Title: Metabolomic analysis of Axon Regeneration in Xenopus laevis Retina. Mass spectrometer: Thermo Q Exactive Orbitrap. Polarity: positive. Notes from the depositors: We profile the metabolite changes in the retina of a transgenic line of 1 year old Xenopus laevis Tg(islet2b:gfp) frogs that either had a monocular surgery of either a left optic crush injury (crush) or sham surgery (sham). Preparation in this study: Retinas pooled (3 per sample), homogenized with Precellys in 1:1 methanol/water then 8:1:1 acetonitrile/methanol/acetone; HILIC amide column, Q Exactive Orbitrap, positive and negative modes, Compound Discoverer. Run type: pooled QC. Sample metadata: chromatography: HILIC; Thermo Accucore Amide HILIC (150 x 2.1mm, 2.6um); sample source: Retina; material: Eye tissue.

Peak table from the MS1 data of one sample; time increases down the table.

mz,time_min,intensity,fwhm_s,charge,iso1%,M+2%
129.139,0.61,6.3e5,6,-,-,-
294.227,0.61,6.3e5,5,-,-,-
293.045,0.61,6.3e5,4,-,-,-
364.341,0.61,6.3e5,5,-,-,-
424.363,0.61,6.3e5,6,-,-,-
452.321,0.61,6.2e5,4,-,-,-
677.323,0.61,6.1e5,6,-,-,-
458.347,0.61,6.0e5,5,-,-,-
468.389,0.61,6.0e5,4,-,-,-
309.227,0.61,6.0e5,4,-,-,-
183.162,0.61,6.0e5,4,-,-,-
295.088,0.61,6.0e5,4,-,-,-
299.183,0.61,5.8e5,8,-,-,-
117.102,0.61,5.8e5,6,-,-,-
747.405,0.61,5.7e5,6,-,-,-
293.108,0.61,5.7e5,6,-,-,-
614.483,0.61,5.6e5,6,-,-,-
512.415,0.61,5.5e5,6,-,-,-
527.080,0.61,5.4e5,4,-,-,-
213.110,0.61,5.4e5,10,-,-,-
226.165,0.61,5.4e5,4,-,-,-
587.116,0.61,5.4e5,4,-,-,-
796.541,0.61,5.3e5,7,-,-,-
75.094,0.61,5.3e5,5,-,-,-
496.420,0.61,5.3e5,5,-,-,-
226.951,0.61,5.3e5,9,-,-,-
384.295,0.61,5.3e5,7,-,-,-
178.123,0.61,5.2e5,7,-,-,-
88.076,0.61,5.2e5,5,-,-,-
683.434,0.61,5.2e5,6,-,-,-
405.209,0.61,5.2e5,6,-,-,-
201.110,0.61,5.1e5,6,-,-,-
148.097,0.61,4.9e5,5,-,-,-
536.365,0.61,4.9e5,7,-,-,-
283.175,0.61,4.9e5,5,-,-,-
340.258,0.61,4.9e5,5,-,-,-
550.350,0.61,4.8e5,4,-,-,-
604.442,0.61,4.8e5,4,-,-,-
240.967,0.61,4.8e5,6,-,-,-
550.628,0.61,4.6e5,4,-,-,-
